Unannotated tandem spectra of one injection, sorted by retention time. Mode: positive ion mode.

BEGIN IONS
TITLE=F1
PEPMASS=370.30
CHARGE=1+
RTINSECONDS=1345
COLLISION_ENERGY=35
122.07 999
123.09 65
172.98 37
249.07 408
250.13 32
END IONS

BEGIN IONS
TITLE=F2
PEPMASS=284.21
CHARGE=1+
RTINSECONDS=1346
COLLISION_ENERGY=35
239.11 999
240.15 84
END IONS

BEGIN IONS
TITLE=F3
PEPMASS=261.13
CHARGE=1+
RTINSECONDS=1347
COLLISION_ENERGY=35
98.06 999
99.29 71
122.22 31
140.07 105
145.16 51
188.43 43
204.44 72
206.62 36
215.05 78
215.92 82
216.95 32
218.95 99
220.11 125
220.93 39
230.17 37
239.19 40
239.89 119
242.20 363
243.28 130
244.16 92
251.59 66
261.15 760
END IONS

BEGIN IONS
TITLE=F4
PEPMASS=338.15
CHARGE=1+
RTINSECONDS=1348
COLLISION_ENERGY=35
157.99 110
176.06 999
295.78 25
297.08 122
END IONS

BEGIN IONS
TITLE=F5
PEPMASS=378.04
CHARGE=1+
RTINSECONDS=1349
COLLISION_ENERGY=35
308.01 59
309.24 233
310.00 999
310.97 118
END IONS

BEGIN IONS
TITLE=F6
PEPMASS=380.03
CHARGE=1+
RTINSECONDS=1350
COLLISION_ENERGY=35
201.12 79
309.91 132
310.97 423
311.93 999
312.91 127
362.91 26
END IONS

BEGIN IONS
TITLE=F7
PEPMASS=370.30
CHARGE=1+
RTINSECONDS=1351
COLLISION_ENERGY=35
122.11 999
123.08 78
173.02 32
249.02 384
249.96 44
271.10 54
324.06 22
END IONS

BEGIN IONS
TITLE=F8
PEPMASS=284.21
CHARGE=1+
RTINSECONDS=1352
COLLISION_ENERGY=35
239.16 999
240.18 86
257.14 21
END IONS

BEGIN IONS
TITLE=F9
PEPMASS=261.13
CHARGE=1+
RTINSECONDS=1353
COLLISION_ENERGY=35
97.21 142
98.11 999
98.95 116
100.05 85
118.15 124
126.11 181
127.22 56
139.83 97
142.21 60
144.13 185
145.08 82
162.07 153
178.58 82
217.11 79
220.17 103
226.17 119
228.94 72
239.83 77
242.26 268
243.06 118
244.15 414
261.16 932
END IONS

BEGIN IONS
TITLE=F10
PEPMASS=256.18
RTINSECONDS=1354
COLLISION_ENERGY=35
239.09 999
240.17 23
END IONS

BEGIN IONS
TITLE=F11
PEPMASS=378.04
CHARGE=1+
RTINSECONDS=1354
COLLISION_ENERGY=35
307.97 50
309.10 207
309.93 999
310.90 140
END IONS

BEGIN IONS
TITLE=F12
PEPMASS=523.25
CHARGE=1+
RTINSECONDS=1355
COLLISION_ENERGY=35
258.31 776
259.21 471
276.17 920
295.19 366
302.38 382
325.00 395
331.01 617
338.88 508
359.45 395
360.11 609
377.15 456
391.17 749
392.01 649
392.95 477
423.07 412
424.92 462
475.72 378
478.94 380
504.11 613
505.18 800
506.26 999
513.35 808
END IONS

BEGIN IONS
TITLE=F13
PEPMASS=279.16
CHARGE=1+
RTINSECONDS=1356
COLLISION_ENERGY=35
127.04 29
144.44 21
145.13 124
162.86 415
164.04 23
180.06 692
181.06 40
204.82 67
233.17 45
234.80 164
235.83 22
237.04 61
239.15 24
262.04 999
263.19 98
END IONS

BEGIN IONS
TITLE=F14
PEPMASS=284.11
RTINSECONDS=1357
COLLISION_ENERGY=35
184.99 177
233.46 21
239.09 999
240.16 115
257.05 957
258.04 82
END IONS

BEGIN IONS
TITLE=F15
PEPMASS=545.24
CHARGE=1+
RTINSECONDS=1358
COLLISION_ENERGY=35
284.09 999
411.92 38
412.90 170
413.66 59
END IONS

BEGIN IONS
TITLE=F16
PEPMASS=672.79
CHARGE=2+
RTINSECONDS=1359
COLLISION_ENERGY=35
231.42 30
281.10 77
297.14 44
409.78 24
411.57 999
541.88 949
END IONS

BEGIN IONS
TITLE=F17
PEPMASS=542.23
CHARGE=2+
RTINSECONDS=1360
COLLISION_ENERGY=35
281.22 41
411.62 999
END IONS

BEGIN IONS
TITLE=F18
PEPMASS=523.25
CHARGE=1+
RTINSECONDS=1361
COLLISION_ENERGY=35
162.87 38
262.07 104
271.01 26
288.93 49
324.90 999
423.05 115
423.88 870
END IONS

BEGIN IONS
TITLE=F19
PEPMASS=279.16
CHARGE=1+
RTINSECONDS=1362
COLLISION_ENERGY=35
85.08 21
127.13 20
145.05 168
162.92 431
180.09 690
181.17 41
234.85 165
262.09 999
263.21 102
END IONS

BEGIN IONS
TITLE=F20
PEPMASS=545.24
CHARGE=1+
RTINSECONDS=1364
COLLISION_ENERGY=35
284.16 999
412.88 52
413.65 48
END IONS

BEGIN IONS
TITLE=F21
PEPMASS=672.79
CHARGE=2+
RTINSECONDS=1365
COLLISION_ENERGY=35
281.10 104
411.58 999
541.95 783
END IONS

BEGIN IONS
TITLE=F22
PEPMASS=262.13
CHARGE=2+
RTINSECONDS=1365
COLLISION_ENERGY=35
85.08 63
97.05 174
98.13 71
99.03 53
100.02 119
109.03 56
118.07 286
124.03 186
126.05 467
127.05 190
142.15 81
144.04 558
145.01 142
152.06 72
162.07 377
163.10 55
166.00 60
184.07 60
214.09 230
226.08 293
244.15 999
245.13 80
END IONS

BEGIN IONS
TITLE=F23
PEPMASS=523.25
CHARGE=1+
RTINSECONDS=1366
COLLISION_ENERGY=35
162.90 42
261.56 38
262.23 93
270.86 22
288.93 42
324.89 999
423.00 62
423.75 857
END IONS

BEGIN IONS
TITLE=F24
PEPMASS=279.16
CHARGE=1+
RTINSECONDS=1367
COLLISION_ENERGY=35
127.19 26
144.45 28
145.09 153
162.90 419
164.07 26
180.06 749
181.19 37
234.83 173
262.06 999
263.15 90
END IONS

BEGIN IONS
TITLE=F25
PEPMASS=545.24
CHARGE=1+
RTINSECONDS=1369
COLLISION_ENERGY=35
284.13 999
412.61 40
413.40 64
END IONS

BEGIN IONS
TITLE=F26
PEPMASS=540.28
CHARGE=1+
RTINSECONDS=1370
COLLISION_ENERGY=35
278.13 198
279.10 58
293.16 35
376.64 49
379.26 153
408.22 125
409.21 55
411.33 42
420.02 784
421.14 172
439.97 999
441.01 138
491.06 89
491.76 32
504.00 35
509.71 53
518.81 370
519.90 143
520.98 48
522.05 58
522.99 62
525.73 67
END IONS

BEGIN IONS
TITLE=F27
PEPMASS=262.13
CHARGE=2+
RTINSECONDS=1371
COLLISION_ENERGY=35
80.94 64
97.10 163
98.03 89
100.01 146
113.98 63
118.13 288
124.08 199
126.10 601
127.06 154
142.09 152
144.05 527
145.04 159
152.08 86
162.02 420
162.99 78
166.19 64
183.94 60
196.10 62
214.10 307
226.17 236
244.16 999
245.18 121
END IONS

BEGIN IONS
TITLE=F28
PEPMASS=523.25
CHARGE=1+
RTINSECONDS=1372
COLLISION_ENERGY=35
163.04 28
261.43 36
262.11 106
271.13 25
288.80 39
324.84 956
423.70 999
END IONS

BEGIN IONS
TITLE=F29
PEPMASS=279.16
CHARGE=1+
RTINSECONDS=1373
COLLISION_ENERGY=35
85.08 31
127.15 37
144.98 167
162.84 528
164.03 22
180.09 855
181.22 42
234.94 166
261.47 100
262.09 999
263.21 67
END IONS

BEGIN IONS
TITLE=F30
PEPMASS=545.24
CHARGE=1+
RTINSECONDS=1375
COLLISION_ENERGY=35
284.16 999
412.82 54
413.53 57
END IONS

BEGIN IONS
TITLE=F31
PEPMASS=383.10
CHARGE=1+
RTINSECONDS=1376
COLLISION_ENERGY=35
122.11 38
184.97 999
186.03 46
221.08 341
222.07 29
251.29 24
253.74 26
313.90 429
314.89 71
340.24 30
END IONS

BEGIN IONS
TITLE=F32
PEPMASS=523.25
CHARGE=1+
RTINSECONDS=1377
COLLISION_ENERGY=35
261.45 99
262.20 124
263.17 80
324.37 142
325.03 859
359.80 56
392.29 185
393.22 142
407.33 57
420.77 54
422.99 999
424.00 999
425.17 500
449.46 62
450.16 91
451.99 152
485.89 56
494.78 245
496.76 214
504.34 138
505.41 71
506.13 60
END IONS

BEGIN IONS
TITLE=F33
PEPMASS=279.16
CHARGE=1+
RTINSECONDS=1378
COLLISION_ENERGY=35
126.98 28
144.98 224
149.10 25
162.89 540
180.04 858
181.19 42
204.88 82
233.12 41
234.79 196
237.01 111
239.09 65
261.56 155
262.18 999
263.20 93
END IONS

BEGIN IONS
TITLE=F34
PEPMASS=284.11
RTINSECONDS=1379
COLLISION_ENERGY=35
185.04 42
239.10 999
240.08 80
257.12 194
258.20 20
END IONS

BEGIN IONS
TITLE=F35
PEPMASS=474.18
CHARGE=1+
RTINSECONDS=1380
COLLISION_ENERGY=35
327.20 999
328.15 205
345.16 215
346.28 38
456.12 169
457.08 32
END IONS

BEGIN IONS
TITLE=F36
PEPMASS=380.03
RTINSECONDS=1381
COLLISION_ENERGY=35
309.96 177
310.98 402
311.96 999
312.93 140
361.70 34
END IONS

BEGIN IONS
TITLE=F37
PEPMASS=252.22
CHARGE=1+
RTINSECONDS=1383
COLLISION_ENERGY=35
166.07 33
173.16 23
175.03 40
192.25 22
195.21 29
207.06 999
208.06 90
231.60 78
233.17 29
234.11 49
235.15 39
END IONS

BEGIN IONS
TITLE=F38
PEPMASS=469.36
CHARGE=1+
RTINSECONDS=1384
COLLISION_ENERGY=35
235.28 171
307.20 48
317.12 82
321.11 58
337.70 161
339.26 118
349.13 275
350.11 53
368.91 188
369.93 75
370.75 61
386.92 335
387.67 97
388.29 67
404.58 65
418.60 96
422.87 999
423.98 264
447.80 52
450.12 74
451.09 166
452.13 86
END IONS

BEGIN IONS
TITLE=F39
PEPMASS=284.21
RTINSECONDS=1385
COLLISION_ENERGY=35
239.16 999
240.26 81
257.11 41
END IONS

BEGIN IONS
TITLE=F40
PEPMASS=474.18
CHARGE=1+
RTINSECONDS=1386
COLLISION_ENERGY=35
327.19 999
328.18 177
345.08 232
346.08 34
456.14 136
457.21 36
END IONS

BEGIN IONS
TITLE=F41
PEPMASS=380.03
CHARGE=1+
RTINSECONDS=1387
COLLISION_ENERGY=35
309.96 141
310.96 429
311.98 999
312.90 113
END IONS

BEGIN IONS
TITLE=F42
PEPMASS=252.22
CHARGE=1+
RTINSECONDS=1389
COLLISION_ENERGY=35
166.10 72
175.11 34
207.04 999
208.21 75
211.02 22
231.93 23
235.11 59
END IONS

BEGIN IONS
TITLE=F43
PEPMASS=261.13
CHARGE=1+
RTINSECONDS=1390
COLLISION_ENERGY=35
98.04 999
114.04 109
118.07 95
122.19 122
124.14 123
125.99 309
127.10 88
132.10 85
140.16 101
144.12 239
145.17 84
155.89 101
162.08 255
214.12 149
218.72 82
220.14 85
226.09 102
239.21 80
242.14 471
243.11 171
244.25 721
261.17 653
END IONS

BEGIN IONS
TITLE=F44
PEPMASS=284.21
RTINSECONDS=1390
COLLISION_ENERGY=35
239.15 999
240.15 74
257.06 24
END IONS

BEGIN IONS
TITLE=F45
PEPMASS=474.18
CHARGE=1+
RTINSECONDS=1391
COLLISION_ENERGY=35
327.16 999
328.17 202
345.07 229
346.12 41
456.10 156
457.18 29
END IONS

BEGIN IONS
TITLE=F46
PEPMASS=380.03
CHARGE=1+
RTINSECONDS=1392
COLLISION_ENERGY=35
309.93 145
311.00 438
311.98 999
313.00 111
END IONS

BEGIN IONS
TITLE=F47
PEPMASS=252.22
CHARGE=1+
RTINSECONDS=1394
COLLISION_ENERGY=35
166.26 25
173.08 20
175.18 32
195.12 26
207.05 999
208.18 100
211.19 28
233.07 22
235.09 42
END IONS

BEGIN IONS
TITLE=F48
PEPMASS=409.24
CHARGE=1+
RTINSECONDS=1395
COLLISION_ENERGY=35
228.98 227
247.09 211
260.98 290
289.22 213
310.79 177
341.93 999
359.32 208
361.97 298
363.04 381
364.04 307
367.02 422
368.10 348
384.81 190
385.61 256
387.41 178
390.07 974
391.01 802
392.01 344
392.97 209
398.53 495
399.44 269
400.20 310
END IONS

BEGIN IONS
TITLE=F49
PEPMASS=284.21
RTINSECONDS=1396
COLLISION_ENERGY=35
239.10 999
240.10 107
END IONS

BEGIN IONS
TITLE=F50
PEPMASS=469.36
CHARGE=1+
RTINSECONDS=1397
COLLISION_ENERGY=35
235.13 522
295.19 277
296.83 248
322.87 223
349.09 367
369.07 267
371.20 424
412.81 181
422.10 339
423.13 478
424.01 412
425.18 249
426.92 469
427.87 216
445.76 220
448.04 344
449.51 506
450.22 357
451.12 999
452.10 956
453.33 259
458.24 325
END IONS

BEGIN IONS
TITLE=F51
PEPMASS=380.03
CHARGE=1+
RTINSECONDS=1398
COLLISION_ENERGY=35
309.98 161
311.01 418
311.99 999
312.96 131
END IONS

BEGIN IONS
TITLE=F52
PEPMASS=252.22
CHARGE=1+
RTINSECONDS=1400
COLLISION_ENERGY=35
174.08 31
175.15 44
194.99 27
207.09 999
208.21 113
211.15 32
231.58 22
END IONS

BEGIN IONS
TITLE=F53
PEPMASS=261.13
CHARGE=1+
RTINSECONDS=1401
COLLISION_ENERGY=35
98.05 999
99.14 76
118.09 68
124.05 70
126.00 139
127.13 59
139.96 92
144.16 108
162.05 89
172.11 55
214.11 79
215.36 67
216.12 165
219.05 100
223.80 55
226.10 117
239.76 105
240.93 133
242.15 326
243.12 137
244.18 386
261.10 549
END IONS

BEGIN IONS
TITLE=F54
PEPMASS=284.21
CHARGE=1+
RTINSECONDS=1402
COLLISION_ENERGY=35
239.15 999
240.13 88
END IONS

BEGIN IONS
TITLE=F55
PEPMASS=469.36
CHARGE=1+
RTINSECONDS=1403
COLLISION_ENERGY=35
235.22 413
295.08 138
297.19 163
307.34 233
337.46 201
349.04 605
368.96 220
379.63 151
422.86 309
424.00 204
426.84 366
432.23 344
433.07 182
434.16 145
438.21 180
440.95 161
448.05 286
449.44 212
450.26 999
451.16 751
452.19 418
453.21 390
END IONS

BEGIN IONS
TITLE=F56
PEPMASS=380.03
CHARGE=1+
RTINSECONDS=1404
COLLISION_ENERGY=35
309.94 183
310.97 429
311.92 999
312.96 135
END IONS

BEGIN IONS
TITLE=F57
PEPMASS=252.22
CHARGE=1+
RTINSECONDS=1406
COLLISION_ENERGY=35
175.13 35
207.10 999
208.02 88
210.97 34
231.45 24
END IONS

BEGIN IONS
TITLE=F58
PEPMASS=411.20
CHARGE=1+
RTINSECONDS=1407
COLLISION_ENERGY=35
232.21 53
258.89 24
294.95 551
341.90 36
343.96 45
366.67 35
394.03 999
395.10 39
END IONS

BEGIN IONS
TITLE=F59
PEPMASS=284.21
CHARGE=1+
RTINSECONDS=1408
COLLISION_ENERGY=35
239.14 999
240.09 78
END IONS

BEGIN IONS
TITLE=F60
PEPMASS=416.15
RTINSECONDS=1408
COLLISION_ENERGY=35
284.15 35
317.11 96
344.11 72
389.11 999
390.13 159
END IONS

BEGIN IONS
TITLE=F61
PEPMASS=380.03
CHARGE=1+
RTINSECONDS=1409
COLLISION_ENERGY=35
309.97 219
310.95 384
311.92 999
312.93 115
END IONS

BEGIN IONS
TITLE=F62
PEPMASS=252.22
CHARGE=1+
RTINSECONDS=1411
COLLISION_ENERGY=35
173.10 22
174.57 23
175.20 34
195.12 22
207.07 999
208.06 84
210.99 26
END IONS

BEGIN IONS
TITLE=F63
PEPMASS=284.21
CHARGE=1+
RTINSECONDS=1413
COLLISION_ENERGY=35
239.15 999
240.17 88
END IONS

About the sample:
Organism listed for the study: Lotus japonicus
Instrument: LTQ-FT (Thermo Fisher Scientific)
Sample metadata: organism: Lotus japonicus; tissue: stem; ecotype: B-129
Title: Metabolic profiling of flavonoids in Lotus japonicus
